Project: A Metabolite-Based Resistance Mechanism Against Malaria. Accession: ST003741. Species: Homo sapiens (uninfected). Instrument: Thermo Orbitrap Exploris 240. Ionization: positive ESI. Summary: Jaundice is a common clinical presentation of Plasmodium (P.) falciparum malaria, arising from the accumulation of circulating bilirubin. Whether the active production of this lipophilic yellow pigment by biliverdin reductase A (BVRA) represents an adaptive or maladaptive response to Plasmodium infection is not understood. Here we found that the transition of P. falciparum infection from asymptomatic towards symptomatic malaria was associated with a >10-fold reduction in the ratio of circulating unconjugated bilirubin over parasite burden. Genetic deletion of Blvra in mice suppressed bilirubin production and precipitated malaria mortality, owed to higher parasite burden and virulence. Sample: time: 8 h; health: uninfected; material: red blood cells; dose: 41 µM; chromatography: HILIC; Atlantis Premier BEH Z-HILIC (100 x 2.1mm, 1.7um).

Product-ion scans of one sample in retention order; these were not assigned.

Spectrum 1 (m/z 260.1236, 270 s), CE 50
mz: [58.0652,60.0807,228.0978,260.1251]
h: [743,853,1000,908]

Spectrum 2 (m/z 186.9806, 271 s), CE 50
mz: [43.3088,44.1960,139.0741]
h: [864,902,1000]

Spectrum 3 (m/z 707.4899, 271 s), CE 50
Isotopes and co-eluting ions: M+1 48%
mz: [81.5691,94.4861,127.4444,269.0243,334.1869]
h: [845,825,893,959,1000]

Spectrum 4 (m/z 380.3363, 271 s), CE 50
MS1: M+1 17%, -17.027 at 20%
mz: [58.2407,73.4616,77.2771,86.5509,122.6154,174.6446,273.2568,319.9559]
h: [1000,907,888,782,899,849,873,871]

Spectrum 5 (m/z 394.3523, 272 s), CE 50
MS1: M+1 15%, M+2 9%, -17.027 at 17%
mz: [89.0601,125.9108,327.7971]
h: [1000,700,809]

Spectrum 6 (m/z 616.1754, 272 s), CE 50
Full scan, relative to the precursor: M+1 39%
mz: [280.0376,467.0865,468.1031,469.1130,470.1224,481.1118,482.1212,483.1267,496.1328,497.1414,498.1496,557.1623,557.2750,616.1757]
h: [13,15,35,18,14,20,55,124,32,355,567,637,19,1000]

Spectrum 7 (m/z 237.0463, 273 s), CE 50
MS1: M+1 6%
mz: [68.9637,94.9716,163.0095,237.0465]
h: [650,1000,854,931]

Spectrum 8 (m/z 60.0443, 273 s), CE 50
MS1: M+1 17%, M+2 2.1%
mz: [42.0337,43.0178,60.0443]
h: [13,350,1000]

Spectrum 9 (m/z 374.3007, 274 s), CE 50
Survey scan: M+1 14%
mz: [57.3948,66.3194,69.8399,72.0313,75.5554,132.7345,184.0300,293.6198]
h: [828,799,884,802,1000,802,865,803]

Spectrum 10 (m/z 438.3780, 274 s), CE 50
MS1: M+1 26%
mz: [89.0599,89.9593,179.9836,349.2702]
h: [1000,454,420,497]

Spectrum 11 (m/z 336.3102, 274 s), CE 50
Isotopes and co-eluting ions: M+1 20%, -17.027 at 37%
mz: [60.6511,63.3843,66.6055,85.4507,96.3158,103.5725,110.3942]
h: [920,862,825,907,936,1000,988]

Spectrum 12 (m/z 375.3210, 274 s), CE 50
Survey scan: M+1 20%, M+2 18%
mz: [53.9262,227.9546]
h: [818,1000]

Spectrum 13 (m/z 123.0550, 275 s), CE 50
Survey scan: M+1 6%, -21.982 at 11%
mz: [80.0494,123.0552]
h: [214,1000]

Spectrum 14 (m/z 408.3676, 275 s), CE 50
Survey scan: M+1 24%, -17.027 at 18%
mz: [57.6564,58.4807,89.0601,195.9219]
h: [874,903,1000,830]

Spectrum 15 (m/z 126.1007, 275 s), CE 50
mz: [40.0742,40.8878,42.5318,44.3949,53.1218,109.0741,126.1007]
h: [78,79,76,78,83,367,1000]

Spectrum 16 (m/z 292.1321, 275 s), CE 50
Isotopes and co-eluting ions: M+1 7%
mz: [60.0808,64.2444,83.4640,135.5045,228.3614]
h: [1000,332,341,311,344]

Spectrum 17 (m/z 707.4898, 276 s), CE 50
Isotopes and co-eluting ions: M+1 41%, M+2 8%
mz: [88.1153,89.5644,100.2802,207.5506,422.0641]
h: [1000,914,957,854,918]

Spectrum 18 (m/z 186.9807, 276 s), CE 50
mz: [46.2757,64.3074,79.4297,118.9678,119.9751]
h: [497,515,546,565,1000]

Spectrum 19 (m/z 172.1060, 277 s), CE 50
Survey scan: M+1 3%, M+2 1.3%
mz: [67.0541,109.0743,113.0695,126.1008]
h: [21,96,23,1000]

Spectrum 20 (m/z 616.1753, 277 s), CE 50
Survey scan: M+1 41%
mz: [467.0961,468.1025,469.1107,470.1208,481.1070,482.1166,483.1269,484.1349,496.1338,497.1417,498.1497,498.2206,557.0515,557.1628,557.2733,616.1759]
h: [19,56,22,23,26,90,126,18,39,491,858,19,23,779,18,1000]

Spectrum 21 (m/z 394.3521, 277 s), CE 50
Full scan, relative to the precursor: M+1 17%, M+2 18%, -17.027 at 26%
mz: [89.0598,149.8836,216.7588,248.9554,252.8352,303.9693,394.3506]
h: [953,651,727,695,642,626,1000]

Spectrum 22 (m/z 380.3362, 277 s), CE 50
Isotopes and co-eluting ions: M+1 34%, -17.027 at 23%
mz: [71.0997,94.2132,97.1920,99.1749,104.6874,113.0898,187.5059]
h: [759,876,722,1000,713,842,812]

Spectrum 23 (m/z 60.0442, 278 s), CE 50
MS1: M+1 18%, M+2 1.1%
mz: [42.0338,43.0178,60.0443]
h: [14,365,1000]

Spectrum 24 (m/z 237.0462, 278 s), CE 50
mz: [95.1882,95.5648,119.4130,119.7168,119.9921,125.1703,163.0108,237.0482]
h: [691,637,637,581,670,649,1000,540]

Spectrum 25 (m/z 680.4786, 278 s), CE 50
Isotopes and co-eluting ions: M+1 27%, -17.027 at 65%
mz: [95.0324,177.7951,407.7470,512.6864]
h: [926,747,834,1000]

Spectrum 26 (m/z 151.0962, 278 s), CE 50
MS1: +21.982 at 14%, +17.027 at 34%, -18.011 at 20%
mz: [42.0760,45.0335,49.4388,69.8667,84.0806,93.0205,123.3133]
h: [458,1000,378,415,430,438,417]

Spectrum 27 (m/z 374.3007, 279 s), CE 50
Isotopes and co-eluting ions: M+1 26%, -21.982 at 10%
mz: [60.1428,65.0736,73.3472,73.8572,79.2422,104.1497,119.8072]
h: [968,896,830,913,960,835,1000]

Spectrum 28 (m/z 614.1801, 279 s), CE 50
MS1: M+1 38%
mz: [495.1480,495.2948,496.1562,555.1693,614.1803]
h: [235,184,585,715,1000]

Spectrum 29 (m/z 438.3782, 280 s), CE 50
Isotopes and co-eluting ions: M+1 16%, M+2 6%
mz: [52.0721,72.0234,89.0598,123.8561,123.8675,171.7972,201.9116,288.8429,310.0839]
h: [712,686,1000,633,747,732,587,797,837]

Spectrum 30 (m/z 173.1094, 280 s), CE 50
mz: [58.0782,60.9837,81.0566,121.0970,126.1012,127.1041]
h: [346,271,320,321,841,1000]

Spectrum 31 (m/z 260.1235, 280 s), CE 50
mz: [60.0807,110.9985,177.9801]
h: [1000,771,550]

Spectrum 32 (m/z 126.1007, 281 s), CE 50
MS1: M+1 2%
mz: [68.9381,97.0739,99.0897,109.0741,126.1008]
h: [23,27,68,326,1000]

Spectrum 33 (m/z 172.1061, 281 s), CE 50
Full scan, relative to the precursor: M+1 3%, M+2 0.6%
mz: [109.0743,113.0693,126.1009,172.1063]
h: [93,23,1000,29]

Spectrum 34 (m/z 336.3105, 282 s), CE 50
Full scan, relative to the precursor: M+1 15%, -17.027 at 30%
mz: [54.1466,88.8091,93.4120,145.5715,149.7629]
h: [974,929,985,962,1000]

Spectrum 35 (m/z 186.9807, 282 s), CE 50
mz: [55.0542,136.1577,181.2240]
h: [860,843,1000]

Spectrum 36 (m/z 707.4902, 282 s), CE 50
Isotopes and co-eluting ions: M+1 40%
mz: [114.8980,296.9156,332.6673,334.9725,367.0064]
h: [787,838,691,715,1000]

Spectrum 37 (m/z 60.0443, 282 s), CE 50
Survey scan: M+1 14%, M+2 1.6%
mz: [42.0338,43.0178,60.0443]
h: [11,334,1000]

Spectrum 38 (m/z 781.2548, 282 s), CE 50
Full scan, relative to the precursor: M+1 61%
mz: [94.9663,165.8838,497.1429,498.1526,557.1606,616.1762]
h: [102,102,290,410,529,1000]

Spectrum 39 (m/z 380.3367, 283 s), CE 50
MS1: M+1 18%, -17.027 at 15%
mz: [85.8091,351.1367]
h: [1000,910]

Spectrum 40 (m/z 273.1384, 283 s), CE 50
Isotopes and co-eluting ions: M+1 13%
mz: [99.0420,167.0733,180.0805,231.9754]
h: [553,833,1000,588]

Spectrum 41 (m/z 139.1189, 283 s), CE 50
mz: [47.0532,92.1101,121.0398]
h: [108,1000,108]

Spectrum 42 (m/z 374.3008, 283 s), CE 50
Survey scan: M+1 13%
mz: [52.2146,59.1020,94.1010,174.2159,300.7652]
h: [854,896,1000,977,992]

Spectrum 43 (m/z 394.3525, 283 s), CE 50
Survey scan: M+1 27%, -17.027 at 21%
mz: [57.0492,89.0597,109.9860,142.0162,291.3014]
h: [916,1000,911,977,977]

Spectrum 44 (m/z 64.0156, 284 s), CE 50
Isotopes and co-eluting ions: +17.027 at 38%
mz: [40.2078,40.3008,42.3492,43.0379,43.3358,43.9307,44.1384,48.5298,52.1071,52.3144,54.0805,57.1211,58.8307,59.2095,59.2900,60.5136]
h: [807,736,807,657,658,754,1000,770,718,713,733,693,870,746,658,667]

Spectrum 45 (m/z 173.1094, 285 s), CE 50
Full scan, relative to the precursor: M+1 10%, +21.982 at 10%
mz: [48.8832,126.1007,127.1053,167.7561,171.4192]
h: [113,708,1000,129,133]

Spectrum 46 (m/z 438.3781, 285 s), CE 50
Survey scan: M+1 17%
mz: [59.6705,70.5550,89.0596,131.9300,154.9270]
h: [702,684,1000,671,697]

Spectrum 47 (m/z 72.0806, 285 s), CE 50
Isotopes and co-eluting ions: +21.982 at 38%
mz: [44.0494,72.0809]
h: [482,1000]

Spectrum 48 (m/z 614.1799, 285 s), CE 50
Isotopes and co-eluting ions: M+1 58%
mz: [161.9484,322.9722,481.1356,495.1489,496.1528,555.1638,614.1771]
h: [145,131,163,367,724,1000,1000]

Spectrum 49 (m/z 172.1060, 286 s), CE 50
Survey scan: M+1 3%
mz: [109.0742,113.0693,126.1008,137.0692,172.1062]
h: [103,23,1000,27,31]

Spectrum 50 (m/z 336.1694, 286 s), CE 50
mz: [73.1778,85.4338,94.9242,140.2372,166.5698,322.5205]
h: [825,768,1000,778,854,880]

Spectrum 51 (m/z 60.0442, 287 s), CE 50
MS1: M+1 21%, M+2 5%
mz: [42.0337,43.0178,60.0443]
h: [11,328,1000]

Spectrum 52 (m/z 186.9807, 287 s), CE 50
mz: [43.9393,46.0652,73.7117,116.3965,119.9757,128.8148]
h: [780,1000,808,782,875,751]

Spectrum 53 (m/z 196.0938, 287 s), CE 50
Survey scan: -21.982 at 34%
mz: [44.6546,72.2489,94.1643,106.7781,154.6461]
h: [1000,896,959,792,885]

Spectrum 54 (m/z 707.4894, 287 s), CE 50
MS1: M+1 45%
mz: [87.4529,89.9392,268.3356,308.3960,381.3569]
h: [982,1000,915,951,902]

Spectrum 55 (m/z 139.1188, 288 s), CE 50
mz: [46.0643,47.0531,92.1101,121.0397,139.1227]
h: [39,135,1000,31,127]

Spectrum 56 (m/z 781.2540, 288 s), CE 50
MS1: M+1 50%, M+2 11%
mz: [173.8492,176.8686,293.1309,483.1254,497.1450,498.1491,557.1630,616.1756]
h: [49,46,46,143,361,564,694,1000]

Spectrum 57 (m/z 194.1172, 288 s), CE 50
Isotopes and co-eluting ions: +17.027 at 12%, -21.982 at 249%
mz: [88.0755,135.0438,165.0451,194.1173]
h: [390,1000,411,982]

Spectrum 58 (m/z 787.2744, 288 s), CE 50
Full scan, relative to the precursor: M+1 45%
mz: [497.1415,498.1520,557.1666,616.1788]
h: [426,631,803,1000]

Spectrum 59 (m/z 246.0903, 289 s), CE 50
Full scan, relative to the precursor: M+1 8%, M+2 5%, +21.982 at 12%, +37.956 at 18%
mz: [58.0651,59.0731,60.0807,82.0286,84.0445,85.0517,86.0965,128.0346,141.0119,143.0274,169.0075,187.0168,246.0887]
h: [159,109,1000,789,123,144,116,166,157,307,367,515,702]

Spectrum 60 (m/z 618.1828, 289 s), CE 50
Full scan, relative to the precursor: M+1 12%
mz: [374.7662,395.7220,500.1464,501.1391,560.1549]
h: [167,164,194,1000,528]

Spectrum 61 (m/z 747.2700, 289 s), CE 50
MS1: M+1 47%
mz: [115.9468,186.0939,364.1472,420.0820,451.9457,497.1433,498.1508,557.1633,604.9277,616.1810,617.1360]
h: [211,162,179,198,178,497,570,697,208,1000,187]

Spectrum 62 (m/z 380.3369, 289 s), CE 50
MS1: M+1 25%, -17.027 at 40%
mz: [50.2980,55.7919,107.7945,125.1112,204.6778]
h: [763,827,990,792,1000]

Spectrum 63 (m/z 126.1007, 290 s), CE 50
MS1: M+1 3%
mz: [70.9731,97.0743,99.0901,109.0743,126.1008]
h: [9,30,60,339,1000]

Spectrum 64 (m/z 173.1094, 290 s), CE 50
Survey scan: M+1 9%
mz: [93.0574,109.0740,126.1010,127.1046,173.1100]
h: [69,80,600,1000,70]

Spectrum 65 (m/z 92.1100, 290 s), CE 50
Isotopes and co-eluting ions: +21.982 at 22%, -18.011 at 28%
mz: [46.0643,47.0533,92.1102]
h: [444,1000,606]

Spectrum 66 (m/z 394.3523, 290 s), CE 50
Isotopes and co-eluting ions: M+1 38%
mz: [113.5060,117.0080,136.2580,190.8052,384.8253]
h: [765,768,1000,976,823]

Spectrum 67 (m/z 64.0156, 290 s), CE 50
mz: [40.4224,48.4407]
h: [863,1000]

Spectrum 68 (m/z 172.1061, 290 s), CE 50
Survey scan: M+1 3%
mz: [109.0742,113.0693,126.1008,137.0690,172.1059]
h: [104,24,1000,23,26]

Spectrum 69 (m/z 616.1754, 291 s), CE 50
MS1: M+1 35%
mz: [467.0939,468.1009,469.1116,481.1104,482.1202,483.1256,484.1310,496.1360,497.1418,497.2357,498.1498,557.1627,616.1757]
h: [21,54,17,28,68,133,18,38,437,18,808,820,1000]

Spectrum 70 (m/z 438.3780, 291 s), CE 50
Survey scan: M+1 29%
mz: [51.8609,63.8235,69.7289,77.1195,79.4163,83.8449,89.0598,118.6926,212.0073,222.5988]
h: [406,388,414,393,444,361,1000,391,408,448]

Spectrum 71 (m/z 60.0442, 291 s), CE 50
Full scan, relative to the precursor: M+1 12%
mz: [42.0338,43.0178,60.0443]
h: [15,377,1000]

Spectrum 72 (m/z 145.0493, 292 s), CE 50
mz: [216.1600,231.3974,314.7277,370.8380,450.9934,615.3125,630.2321,726.1605,810.5659,993.8203,1044.9191,1176.2766,1190.3728,1262.1329,1672.4313,1704.8562,1745.9952,1977.4786]
h: [791,731,741,709,806,771,791,708,738,840,722,721,777,723,1000,830,799,856]

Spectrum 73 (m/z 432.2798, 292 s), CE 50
mz: [55.1062,55.5811,95.0940,101.5515,163.0777,177.6624,361.9714]
h: [850,960,881,1000,814,867,996]

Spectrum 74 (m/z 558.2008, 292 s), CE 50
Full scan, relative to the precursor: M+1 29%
mz: [84.0525,136.1042,208.2340,237.9867,514.2130]
h: [752,946,851,746,1000]
